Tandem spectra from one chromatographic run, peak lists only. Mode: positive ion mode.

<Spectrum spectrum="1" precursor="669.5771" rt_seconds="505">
<peak_mz>59.0638 195.0455 311.2896 369.3399 441.9689 475.2957 611.4005 633.6276 636.0385 651.5633 651.6584 669.5704</peak_mz>
<int>170 9 7 8 20 19 10 27 13 17 23 1000</int>
</Spectrum>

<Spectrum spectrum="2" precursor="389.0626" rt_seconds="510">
<peak_mz>116.9686 134.9785 195.0367 371.0536 389.0658</peak_mz>
<int>293 45 1000 201 63</int>
</Spectrum>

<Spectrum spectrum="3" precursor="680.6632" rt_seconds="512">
<peak_mz>59.0633 264.2682 383.3165 439.2018 495.2648 551.3326 604.6025 607.3892 663.4551 680.6675</peak_mz>
<int>216 14 10 10 44 36 59 59 186 1000</int>
</Spectrum>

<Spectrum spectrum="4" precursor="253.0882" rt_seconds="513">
<peak_mz>59.0631 116.9686 134.9785 195.0360 253.0879</peak_mz>
<int>473 771 77 1000 131</int>
</Spectrum>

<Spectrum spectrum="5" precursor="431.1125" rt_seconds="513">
<peak_mz>116.9677 195.0351 237.0823 431.1099</peak_mz>
<int>154 626 1000 55</int>
</Spectrum>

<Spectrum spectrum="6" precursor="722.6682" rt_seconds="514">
<peak_mz>264.2672 319.2292 369.3504 605.6044 607.5607 623.6144 687.5753</peak_mz>
<int>40 69 1000 330 64 95 127</int>
</Spectrum>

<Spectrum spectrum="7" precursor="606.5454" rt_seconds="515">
<peak_mz>217.0161 218.0216 236.2379 237.2398 266.2849 284.2910 340.3540 588.6053</peak_mz>
<int>87 67 50 73 829 111 287 1000</int>
</Spectrum>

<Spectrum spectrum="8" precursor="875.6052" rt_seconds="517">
<peak_mz>116.9703 195.0358 253.0909 576.5036 602.4889 816.6103 817.6648 817.7324 857.6174</peak_mz>
<int>53 1000 124 62 49 48 41 62 54</int>
</Spectrum>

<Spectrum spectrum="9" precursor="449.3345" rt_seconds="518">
<peak_mz>59.0631 116.9712 195.0355 197.0360 217.0294 255.0048 272.9671 368.3369 387.0829 391.2452 405.0222 419.3315 431.0204 449.3312</peak_mz>
<int>1000 80 480 244 110 119 368 143 146 147 200 355 103 795</int>
</Spectrum>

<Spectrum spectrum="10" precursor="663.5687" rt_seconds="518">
<peak_mz>278.2850 279.2896 369.3510 627.6238 645.6363 663.5743</peak_mz>
<int>238 207 67 83 1000 59</int>
</Spectrum>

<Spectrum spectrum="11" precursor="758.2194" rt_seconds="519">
<peak_mz>147.0660 184.0728 207.0335 221.0851 281.0516 295.1004 299.0620 326.9671 341.0172 355.0683 415.0361 429.0898 503.1021 758.2198</peak_mz>
<int>20 58 18 38 174 14 19 18 89 63 64 99 163 1000</int>
</Spectrum>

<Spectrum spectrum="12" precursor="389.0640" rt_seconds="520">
<peak_mz>116.9688 134.9787 195.0365 371.0537 389.0657</peak_mz>
<int>286 43 1000 213 65</int>
</Spectrum>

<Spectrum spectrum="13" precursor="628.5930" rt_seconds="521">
<peak_mz>313.2809 327.2880 341.3058 355.3018 383.3129 411.3354 439.3942 523.4620 593.5519 606.6086 611.4786 611.5644 628.5966</peak_mz>
<int>24 146 149 54 48 120 44 76 577 44 75 31 1000</int>
</Spectrum>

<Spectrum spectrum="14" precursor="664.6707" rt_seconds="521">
<peak_mz>59.0631 278.2824 279.2896 280.2910 280.3044 297.3045 496.2714 608.4086 628.6331 629.5375 646.6420 647.5412 664.6715</peak_mz>
<int>100 104 162 77 42 44 56 53 107 86 1000 48 525</int>
</Spectrum>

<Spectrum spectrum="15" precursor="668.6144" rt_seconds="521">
<peak_mz>264.2661 282.2812 300.2892 339.2910 369.3347 632.6285 633.5853 650.6414</peak_mz>
<int>74 82 90 75 88 102 229 1000</int>
</Spectrum>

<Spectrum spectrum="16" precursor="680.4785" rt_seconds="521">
<peak_mz>439.2108 495.2616 551.3334 607.3871 663.4540 680.4778</peak_mz>
<int>81 245 251 399 1000 190</int>
</Spectrum>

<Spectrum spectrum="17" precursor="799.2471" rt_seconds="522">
<peak_mz>217.0180 411.0476 587.0579 605.0710 799.2436</peak_mz>
<int>563 1000 96 322 126</int>
</Spectrum>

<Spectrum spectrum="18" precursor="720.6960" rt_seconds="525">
<peak_mz>59.0629 184.0742 335.2242 369.3524 579.5331 644.6313 660.5964 703.5618 703.5917 720.6960</peak_mz>
<int>92 18 19 89 214 41 10 22 16 1000</int>
</Spectrum>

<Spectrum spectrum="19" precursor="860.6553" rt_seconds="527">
<peak_mz>184.0773 385.2734 476.3886 563.4825 571.4606 575.4964 575.5201 597.4916 738.4259 765.5181 800.4189 800.4418 800.4678 825.6939</peak_mz>
<int>188 480 197 156 176 217 157 271 220 204 151 302 162 1000</int>
</Spectrum>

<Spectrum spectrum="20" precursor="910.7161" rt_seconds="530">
<peak_mz>573.4865 599.5056 721.4696 850.5744 850.6018 850.6437 851.6154 852.6656 852.6907 875.7141 875.7556 877.6417 893.7300 893.7537</peak_mz>
<int>355 700 278 1000 662 230 389 504 562 935 292 395 428 251</int>
</Spectrum>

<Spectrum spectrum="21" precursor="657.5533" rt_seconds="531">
<peak_mz>59.0622 355.2849 356.2922 383.3156 384.3200 411.3490 412.3491 439.3770 440.3816 496.4425 524.4775 551.4996 552.5078 592.3693</peak_mz>
<int>69 113 130 751 1000 124 206 96 211 55 169 139 909 54</int>
</Spectrum>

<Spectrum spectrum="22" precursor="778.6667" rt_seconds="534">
<peak_mz>100.1124 193.0167 221.0487 237.0417 461.2872 473.3273 491.3392 547.4708 551.4998 575.5078 725.6200 743.6191 761.6395 778.6646</peak_mz>
<int>44 31 90 42 26 157 27 51 28 32 30 627 57 1000</int>
</Spectrum>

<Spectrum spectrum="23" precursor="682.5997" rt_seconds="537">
<peak_mz>367.3364 383.3185 385.3468 409.3326 437.3637 496.2774 521.4421 553.3300 577.5222 609.3912 664.6633 665.4598 672.6204 682.5968</peak_mz>
<int>58 380 430 353 65 38 35 34 421 44 215 192 311 1000</int>
</Spectrum>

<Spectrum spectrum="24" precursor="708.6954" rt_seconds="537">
<peak_mz>59.0632 264.2677 409.3291 411.3458 632.6310 650.6418 706.4230 708.6944</peak_mz>
<int>361 34 15 25 128 24 16 1000</int>
</Spectrum>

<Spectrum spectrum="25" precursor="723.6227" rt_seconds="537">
<peak_mz>59.0622 282.2849 323.2232 335.2276 369.3590 582.5529 608.5574 608.5831 632.6271 636.6665 706.4503 706.5040 721.1721 723.6224</peak_mz>
<int>136 70 58 59 74 62 220 143 202 65 103 1000 138 948</int>
</Spectrum>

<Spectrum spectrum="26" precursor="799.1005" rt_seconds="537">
<peak_mz>217.0179 411.0468 587.0651 605.0695 799.1068</peak_mz>
<int>590 1000 58 309 152</int>
</Spectrum>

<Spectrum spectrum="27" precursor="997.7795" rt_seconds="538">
<peak_mz>429.3718 430.3829 445.3669 488.4326 503.4103 803.6290 939.6958</peak_mz>
<int>1000 150 465 96 77 79 45</int>
</Spectrum>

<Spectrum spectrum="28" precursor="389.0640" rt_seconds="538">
<peak_mz>116.9683 134.9790 195.0362 371.0550 389.0653</peak_mz>
<int>306 46 1000 206 65</int>
</Spectrum>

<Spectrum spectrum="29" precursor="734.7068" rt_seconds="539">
<peak_mz>59.0627 184.0708 437.3646 463.3755 491.4095 517.4304 519.4460 545.4570 547.4851 573.4916 601.5176 635.6564 717.5881 734.7023</peak_mz>
<int>99 210 704 349 287 108 119 252 78 281 109 204 149 1000</int>
</Spectrum>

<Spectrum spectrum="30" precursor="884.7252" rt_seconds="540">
<peak_mz>184.0763 573.4765 585.4521 587.4701 589.4860 597.4818 599.5048 611.4562 613.4677 672.6302 824.5474 826.6740 867.7076 884.7208</peak_mz>
<int>38 52 36 156 117 39 59 51 64 60 28 27 265 1000</int>
</Spectrum>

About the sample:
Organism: Homo sapiens
Run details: treatment: electroconvulsive therapy; clinical group: treatment-resistant depression; method: QTOF positive mode; material: blood plasma; time: about 3 weeks, before tenth ECT
Title: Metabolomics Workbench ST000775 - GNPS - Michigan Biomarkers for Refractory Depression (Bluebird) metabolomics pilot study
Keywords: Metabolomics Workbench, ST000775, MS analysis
